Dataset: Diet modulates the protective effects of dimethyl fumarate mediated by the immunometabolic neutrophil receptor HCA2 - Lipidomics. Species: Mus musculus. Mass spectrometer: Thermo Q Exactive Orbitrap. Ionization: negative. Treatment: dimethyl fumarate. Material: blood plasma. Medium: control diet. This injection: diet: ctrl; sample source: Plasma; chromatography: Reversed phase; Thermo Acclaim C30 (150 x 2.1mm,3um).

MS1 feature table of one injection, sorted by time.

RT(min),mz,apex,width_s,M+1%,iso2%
13.75,599.5313,9.5e4,11,-,-
13.75,745.6253,6.4e4,16,50,-
13.75,854.6322,5.1e4,17,-,-
13.75,1079.5816,4.5e4,23,69,-
13.75,1188.5310,4.2e4,36,-,-
13.80,1011.6640,7.4e4,14,55,-
13.84,875.6894,5.6e5,14,53,14
13.84,904.5722,2.8e5,15,51,-
13.84,972.5597,1.5e5,12,53,-
13.84,958.6195,1.5e5,19,60,22
13.84,1319.5764,1.2e5,18,62,-
13.84,943.6762,1.2e5,14,61,-
13.84,1026.6066,1.1e5,17,50,-
13.84,1040.5476,1.1e5,15,59,-
13.84,1108.5358,8.0e4,12,48,-
13.84,1355.8451,7.7e4,13,68,-
13.84,1094.5943,6.4e4,19,63,-
13.84,1333.5920,5.4e4,23,-,-
13.84,1079.6495,5.4e4,13,-,-
13.84,1455.5545,5.3e4,21,49,-
13.84,1176.5210,4.9e4,15,-,-
13.84,815.6670,4.8e4,14,66,-
13.84,1230.5698,4.6e4,13,-,-
13.84,1268.5655,4.5e4,32,-,-
13.84,1162.5817,4.4e4,19,76,-
13.88,783.6406,7.7e5,17,54,15
13.88,979.6386,6.0e5,18,60,17
13.88,780.6384,5.2e5,12,50,14
13.88,1047.6266,4.5e5,18,56,18
13.88,1115.6139,3.4e5,18,55,15
13.88,754.5782,2.8e5,12,45,14
13.88,1183.6013,2.2e5,18,57,23
13.88,816.6159,1.8e5,15,49,25
13.88,1251.5880,1.5e5,18,67,21
13.88,894.6267,1.1e5,10,49,-
13.88,1387.5650,7.0e4,23,71,-
13.88,1510.9012,6.9e4,12,109,-
13.88,1646.9768,6.0e4,12,102,-
13.88,822.5669,5.6e4,14,-,-
13.88,735.5037,5.5e4,87,-,-
13.88,636.5961,5.4e4,16,-,-
13.88,1173.5730,5.0e4,13,54,-
13.88,762.5681,4.7e4,18,-,-
13.88,682.6011,4.6e4,14,-,-
13.93,1604.8670,7.8e5,16,92,46
13.93,1672.8560,3.8e5,16,93,44
13.93,1469.3953,2.0e5,10,56,-
13.93,1740.8432,1.7e5,16,85,40
13.93,1537.3832,1.5e5,12,65,-
13.93,1502.8876,1.2e5,10,129,-
13.93,1571.3735,1.2e5,12,115,-
13.93,932.7082,1.2e5,9,59,-
13.93,1605.3692,1.0e5,12,78,-
13.93,797.6563,1.0e5,18,56,-
13.93,1550.8939,9.3e4,13,87,37
13.93,960.9108,8.8e4,13,90,-
13.93,1808.8307,7.9e4,13,96,52
13.93,1639.8658,7.5e4,10,-,-
13.93,962.7183,7.0e4,9,-,-
13.93,2268.5412,6.7e4,10,67,-
13.93,1387.8717,6.7e4,12,100,-
13.93,673.5759,6.6e4,11,42,-
13.93,994.9041,6.1e4,13,100,-
13.93,1028.8984,6.0e4,12,70,-
13.93,1469.7046,5.6e4,13,-,-
13.93,1292.7600,5.6e4,10,-,-
13.93,1326.7521,5.4e4,10,-,-
13.93,970.6170,5.2e4,16,-,-
13.93,1686.8728,5.2e4,12,79,-
13.93,1594.8323,5.2e4,12,88,-
13.93,1621.8547,5.1e4,9,59,-
13.93,1674.3614,4.3e4,10,-,-
13.93,367.2250,4.0e4,12,-,-
13.93,1360.7419,4.0e4,10,-,-
13.96,610.5801,3.4e5,13,39,-
13.96,956.6694,2.6e5,13,51,-
13.96,878.6525,2.6e5,13,52,41
13.96,925.6668,2.3e5,21,53,17
13.96,656.5861,2.1e5,13,44,-
13.96,905.6720,1.8e5,9,59,-
13.96,993.6540,1.5e5,19,47,-
13.96,926.9172,1.2e5,13,77,-
13.96,1061.6413,1.1e5,21,50,-
13.96,1129.6285,1.0e5,18,49,-
13.96,892.9242,8.8e4,13,83,-
13.96,1024.6592,7.9e4,13,-,-
13.96,1197.6182,7.8e4,26,41,-
13.96,1265.6044,6.9e4,16,37,-
13.96,1136.8592,6.6e4,9,70,-
13.96,1224.7685,6.6e4,10,-,-
13.96,646.5568,6.4e4,11,-,-
13.96,1618.8877,6.1e4,13,109,-
13.96,724.5318,5.1e4,13,-,-
13.96,1662.8282,4.4e4,12,87,82
13.96,1063.3954,4.0e4,11,-,-
14.00,1452.8977,1.5e5,13,68,36
14.00,1219.8092,7.3e4,13,86,-
14.00,698.5164,4.2e4,8,-,-
14.00,624.5600,3.9e4,9,-,-
14.04,1008.7179,1.7e5,21,67,25
14.04,1076.7061,5.9e4,15,71,-
14.06,846.5669,5.7e5,16,55,16
14.06,914.5551,3.1e5,13,53,15
14.06,982.5429,2.6e5,13,59,20
14.06,820.6118,2.6e5,18,48,19
14.06,849.6741,2.1e5,16,52,15
14.06,896.5840,2.0e5,13,49,-
14.06,1050.5308,2.0e5,16,60,16
14.06,788.5844,2.0e5,16,48,28
14.06,790.5435,1.3e5,11,43,-
14.06,964.5717,1.1e5,11,55,-
14.06,1032.5590,7.6e4,13,64,-
14.06,1100.5471,6.3e4,13,53,-
14.06,668.5189,5.6e4,90,-,-
14.06,863.5585,4.3e4,11,-,-
14.06,1322.4753,4.1e4,9,-,-
14.06,1168.5334,4.0e4,11,-,-
14.11,770.5742,2.7e5,13,46,-
14.11,918.6636,2.2e5,21,51,-
14.11,1500.9199,2.0e5,13,69,33
14.11,873.6753,1.7e5,18,66,-
14.11,1118.5178,1.4e5,13,54,23
14.11,1186.5048,9.9e4,11,61,30
14.11,740.5637,8.8e4,13,51,-
14.11,1254.4906,7.2e4,11,-,-
14.11,865.6191,5.5e4,32,-,-
14.11,870.6502,5.2e4,13,-,-
14.11,836.5393,4.1e4,11,-,-
14.14,816.6605,7.9e5,12,-,-
14.14,862.6681,4.4e5,12,50,15
14.14,766.5789,3.9e5,12,54,13
14.14,757.6252,2.5e5,18,43,10
14.14,930.6556,1.4e5,12,43,-
14.14,852.6366,1.2e5,9,58,53
14.14,752.5632,1.1e5,16,-,-
14.14,1265.8150,9.7e4,12,77,-
14.14,1157.5882,8.3e4,16,53,-
14.14,834.5672,7.8e4,12,-,-
14.14,1225.5757,6.3e4,18,52,-
14.14,986.6517,5.4e4,16,60,-
14.14,838.5617,5.1e4,13,-,-
14.14,970.5426,4.4e4,9,-,-
14.14,960.4451,4.3e4,71,-,-
14.14,1293.5648,4.2e4,16,86,-
14.14,892.4572,4.1e4,77,-,-
14.18,885.6384,2.9e5,22,49,15
14.18,953.6239,1.8e5,18,51,14
14.18,1021.6121,1.3e5,20,58,-
14.18,1089.5996,1.0e5,18,59,-
14.18,802.6414,4.3e4,13,-,-
14.22,662.6122,9.6e4,13,56,-
14.22,708.6181,7.9e4,13,43,-
14.22,1178.7841,7.4e4,11,65,-
14.22,1118.5771,4.7e4,21,-,-
14.22,832.6654,4.2e4,12,-,-
14.22,1254.5537,3.9e4,16,48,-
14.26,938.5549,7.5e5,14,55,-
14.26,1006.5422,6.0e5,14,57,21
14.26,1074.5295,4.5e5,14,55,-
14.26,812.5846,3.4e5,14,55,-
14.26,1142.5170,3.0e5,14,53,-
14.26,869.6803,2.4e5,20,56,21
14.26,1210.5047,2.1e5,14,59,24
14.26,1278.4905,1.6e5,14,54,24
14.26,914.6152,1.3e5,20,49,-
14.26,1346.4784,1.2e5,14,53,26
14.26,860.5384,8.3e4,11,-,-
14.26,996.5135,7.9e4,14,-,-
14.26,982.6018,7.7e4,23,63,-
14.26,786.6049,7.3e4,20,53,-
14.26,1050.5896,6.5e4,20,52,-
14.26,1414.4661,6.5e4,14,79,-
14.26,1064.5000,6.3e4,11,52,50
14.26,928.5268,6.3e4,14,49,46
14.26,880.5710,6.2e4,14,62,-
14.26,1023.5325,6.0e4,11,50,-
14.26,1156.5315,5.6e4,14,-,-
14.26,1088.5459,5.5e4,11,-,-
14.26,1224.5179,5.2e4,14,-,-
14.26,1482.4511,4.9e4,14,-,-
14.26,1091.5185,4.8e4,11,60,-
14.26,1186.5643,4.7e4,18,50,-
14.26,1132.4844,4.3e4,14,-,-
14.26,1159.5057,4.0e4,11,-,-
14.26,1020.5585,3.8e4,11,-,-
14.31,884.6433,2.4e5,23,-,-
14.31,1193.7937,9.3e4,14,67,31
14.31,887.5576,8.4e4,14,45,-
14.31,937.6735,6.6e4,23,66,-
14.31,802.4903,6.3e4,74,41,-
14.31,955.5445,4.8e4,11,51,-
14.31,1147.7863,4.7e4,12,69,-
14.31,1292.5049,4.6e4,11,-,-
14.31,1200.4737,4.5e4,9,74,-
14.31,1360.4921,4.1e4,11,-,-
14.33,840.6605,5.4e5,13,56,16
14.33,910.6582,4.7e5,19,-,-
14.33,906.5880,3.0e5,14,52,16
14.33,794.6550,2.7e5,13,46,14
14.33,960.6350,2.1e5,19,53,-
